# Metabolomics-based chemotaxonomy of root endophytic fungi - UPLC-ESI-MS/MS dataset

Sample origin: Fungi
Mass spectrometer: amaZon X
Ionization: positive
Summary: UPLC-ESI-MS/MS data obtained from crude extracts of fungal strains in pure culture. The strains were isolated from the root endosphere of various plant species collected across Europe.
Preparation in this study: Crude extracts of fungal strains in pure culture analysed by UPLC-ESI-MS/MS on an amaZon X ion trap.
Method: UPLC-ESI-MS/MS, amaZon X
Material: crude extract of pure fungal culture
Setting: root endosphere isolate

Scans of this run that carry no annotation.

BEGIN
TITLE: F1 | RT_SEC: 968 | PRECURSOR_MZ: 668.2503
339.1469;2%, 530.2419;1%, 531.0845;2%, 586.3266;31%, 586.9983;2%,
587.3303;100%, 588.3033;21%, 589.2137;4%, 624.1785;1%
END

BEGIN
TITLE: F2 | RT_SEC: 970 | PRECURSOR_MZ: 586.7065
474.1203;50%, 475.1071;24%, 476.1804;4%, 530.2137;100%, 530.8560;1%,
531.1931;28%, 532.2267;3%
END

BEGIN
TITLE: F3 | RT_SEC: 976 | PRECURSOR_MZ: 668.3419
257.1143;6%, 286.9900;9%, 287.9594;21%, 306.9269;7%, 313.0532;12%,
347.0224;9%, 428.9577;4%, 435.0531;20%, 508.2095;25%, 531.2404;9%,
532.2719;27%, 539.1768;8%, 586.3181;76%, 586.6387;11%, 587.3264;81%,
588.3206;100%, 589.3361;17%, 593.3972;10%, 648.4152;15%
END

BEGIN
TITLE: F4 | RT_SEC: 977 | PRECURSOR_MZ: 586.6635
233.1110;1%, 283.9860;2%, 293.1466;12%, 323.1478;9%, 329.9276;9%,
334.9594;13%, 371.8965;8%, 474.1525;49%, 475.2163;62%, 476.2080;4%,
487.3020;5%, 505.1777;7%, 513.3030;12%, 516.2405;8%, 525.3026;18%,
526.9600;4%, 530.1653;100%, 531.2185;58%, 532.1147;5%, 567.3660;17%,
568.4279;8%, 571.3394;5%
END

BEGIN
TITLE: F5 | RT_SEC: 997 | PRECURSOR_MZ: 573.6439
186.9587;10%, 211.0217;13%, 307.2406;47%, 317.0780;100%, 317.8845;2%,
326.8970;30%, 470.7560;16%, 474.2091;26%, 483.2415;4%, 490.2604;2%,
493.2978;4%, 501.3355;7%, 514.3301;5%, 516.1765;9%, 554.9775;25%
END

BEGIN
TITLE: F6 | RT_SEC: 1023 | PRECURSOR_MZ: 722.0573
248.9926;4%, 291.0842;8%, 336.9282;5%, 347.2094;10%, 381.0532;7%,
397.0322;100%, 398.0927;15%, 423.8676;12%, 425.0534;4%, 437.0226;7%,
439.0793;11%, 466.1478;6%, 471.2402;4%, 493.0525;3%, 505.3032;4%,
512.1772;3%, 523.2715;3%, 534.2719;5%, 579.1791;9%, 579.5156;5%,
581.1151;5%, 623.1794;4%, 624.8994;16%, 625.3711;4%, 638.0225;8%,
638.3726;4%, 639.2496;12%, 640.5536;13%, 641.0555;4%, 641.2625;17%,
660.4589;4%, 675.3343;5%, 679.2035;15%, 703.3175;5%, 705.4279;3%,
705.6821;7%
END
